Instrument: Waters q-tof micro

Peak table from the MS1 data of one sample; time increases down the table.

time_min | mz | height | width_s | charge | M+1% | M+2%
4.72 | 580.531 | 1.7e3 | 3 | - | - | -
4.72 | 915.595 | 1.4e3 | 3 | 1 | 63 | -
4.72 | 765.555 | 1.4e3 | 3 | - | - | -
4.72 | 658.539 | 1.4e3 | 2 | - | - | -
4.73 | 643.566 | 7.5e3 | 2 | 1 | 55 | -
4.73 | 887.563 | 5.8e3 | 3 | - | - | -
4.73 | 526.520 | 4.3e3 | 2 | 1 | 41 | -
4.73 | 836.530 | 3.8e3 | 2 | 1 | 65 | -
4.73 | 732.542 | 3.0e3 | 2 | - | - | -
4.73 | 702.535 | 2.6e3 | 8 | - | - | -
4.73 | 799.535 | 2.4e3 | 4 | - | - | -
4.73 | 882.608 | 9.0e3 | 3 | 1 | 53 | -
4.73 | 538.520 | 6.7e3 | 2 | - | - | -
4.73 | 743.543 | 6.5e3 | 2 | - | - | -
4.73 | 760.500 | 1.8e3 | 2 | - | - | -
4.73 | 780.583 | 1.2e4 | 2 | 1 | 47 | -
4.73 | 806.603 | 6.8e3 | 3 | - | - | -
4.73 | 739.547 | 3.3e3 | 2 | - | - | -
4.73 | 797.576 | 2.1e3 | 1 | - | - | -
4.73 | 920.626 | 1.6e3 | 2 | - | - | -
4.73 | 889.563 | 1.4e3 | 1 | - | - | -
4.74 | 830.508 | 3.8e3 | 2 | 1 | 55 | 15
4.74 | 839.626 | 4.6e3 | 4 | - | - | -
4.74 | 539.525 | 2.0e3 | 2 | - | - | -
4.75 | 676.525 | 2.4e3 | 4 | 1 | 39 | -
4.75 | 704.556 | 1.1e4 | 3 | - | - | -
4.75 | 733.585 | 2.0e3 | 2 | - | - | -
4.75 | 654.551 | 1.6e3 | 4 | - | - | -
4.76 | 821.616 | 2.6e3 | 2 | - | - | -
4.76 | 735.499 | 1.4e3 | 4 | - | - | -
4.77 | 759.577 | 1.8e3 | 2 | 2 | 57 | -
4.77 | 676.544 | 1.3e3 | 1 | - | - | -
4.77 | 735.864 | 2.6e3 | 2 | - | - | -
4.77 | 762.481 | 1.6e3 | 2 | - | - | -
4.78 | 735.078 | 9.9e3 | 1 | 1 | 11 | -
4.78 | 761.650 | 5.0e3 | 2 | - | - | -
4.78 | 735.637 | 4.7e3 | 1 | - | - | -
4.78 | 734.238 | 1.4e3 | 1 | - | - | -
4.78 | 892.598 | 1.3e3 | 3 | - | - | -
4.78 | 735.221 | 7.9e3 | 1 | 1 | 20 | -
4.78 | 736.372 | 4.2e3 | 1 | - | - | -
4.78 | 735.372 | 2.1e3 | 2 | - | - | -
4.78 | 760.260 | 1.4e3 | 2 | - | - | -
4.78 | 772.528 | 1.8e3 | 3 | - | - | -
4.78 | 766.554 | 1.6e3 | 3 | 2 | 77 | -
4.78 | 814.564 | 1.5e3 | 1 | - | - | -
4.78 | 1163.353 | 1.5e3 | 8 | - | - | -
4.79 | 760.315 | 2.1e3 | 2 | - | - | -
4.79 | 104.378 | 1.6e3 | 1 | - | - | -
4.79 | 796.630 | 3.0e3 | 2 | - | - | -
4.79 | 716.525 | 2.4e3 | 2 | - | - | -
4.80 | 746.422 | 1.5e3 | 2 | - | - | -
4.80 | 109.952 | 1.4e3 | 2 | - | - | -
4.80 | 779.560 | 2.2e3 | 5 | 2 | 92 | -
4.81 | 761.330 | 3.7e3 | 3 | - | - | -
4.81 | 185.078 | 2.0e3 | 6 | - | - | -
4.81 | 110.016 | 1.4e3 | 1 | - | - | -
4.81 | 746.313 | 1.4e3 | 2 | - | - | -
4.81 | 760.180 | 1.4e3 | 2 | - | - | -
4.81 | 761.499 | 2.4e3 | 4 | - | - | -
4.81 | 760.270 | 2.3e3 | 2 | - | - | -
4.81 | 1162.368 | 1.4e3 | 3 | 2 | 153 | -
4.81 | 761.842 | 5.8e3 | 3 | 2 | 111 | -
4.81 | 762.751 | 2.8e3 | 2 | 1 | 22 | -
4.81 | 762.850 | 1.9e3 | 2 | - | - | -
4.81 | 109.936 | 1.6e3 | 3 | - | - | -
4.81 | 760.148 | 1.4e3 | 2 | - | - | -
4.82 | 680.480 | 3.3e3 | 3 | 1 | 60 | -
4.82 | 1163.365 | 1.5e3 | 2 | 2 | 83 | -
4.82 | 780.566 | 1.4e3 | 1 | - | - | -
4.82 | 731.606 | 5.7e3 | 2 | - | - | -
4.82 | 765.594 | 5.1e3 | 4 | - | - | -
4.83 | 738.548 | 8.9e3 | 3 | 1 | 39 | -
4.83 | 743.542 | 3.8e3 | 3 | - | - | -
4.83 | 761.654 | 3.4e3 | 1 | - | - | -
4.83 | 760.348 | 2.3e3 | 2 | - | - | -
4.83 | 753.556 | 2.0e3 | 1 | - | - | -
4.83 | 759.559 | 1.5e3 | 2 | - | - | -
4.83 | 787.360 | 1.4e3 | 2 | 2 | 117 | -
4.83 | 772.610 | 7.3e3 | 2 | - | - | -
4.83 | 787.125 | 7.6e3 | 2 | - | - | -
4.83 | 787.273 | 5.4e3 | 2 | 1 | 29 | -
4.83 | 520.715 | 5.1e3 | 2 | - | - | -
4.83 | 490.498 | 3.5e3 | 2 | 1 | 31 | -
4.84 | 264.269 | 9.3e3 | 3 | 1 | 15 | -
4.84 | 799.594 | 2.7e3 | 3 | - | - | -
4.84 | 1176.368 | 2.7e3 | 3 | - | - | -
4.84 | 787.427 | 1.8e3 | 3 | 3 | 85 | -
4.84 | 282.278 | 1.4e3 | 2 | - | - | -
4.85 | 776.559 | 1.2e4 | 4 | 1 | 56 | -
4.85 | 798.607 | 6.5e3 | 3 | - | - | -
4.85 | 576.475 | 5.2e3 | 3 | 1 | 34 | 12
4.85 | 753.567 | 2.5e3 | 2 | - | - | -
4.85 | 773.612 | 2.3e3 | 3 | - | - | -
4.85 | 826.556 | 2.3e3 | 2 | - | - | -
4.85 | 791.612 | 2.1e3 | 3 | - | - | -
4.85 | 762.512 | 1.7e3 | 2 | - | - | -
4.86 | 1175.364 | 3.3e3 | 4 | - | - | -
4.86 | 772.517 | 2.2e3 | 4 | - | - | -
4.86 | 596.575 | 1.5e3 | 1 | - | - | -
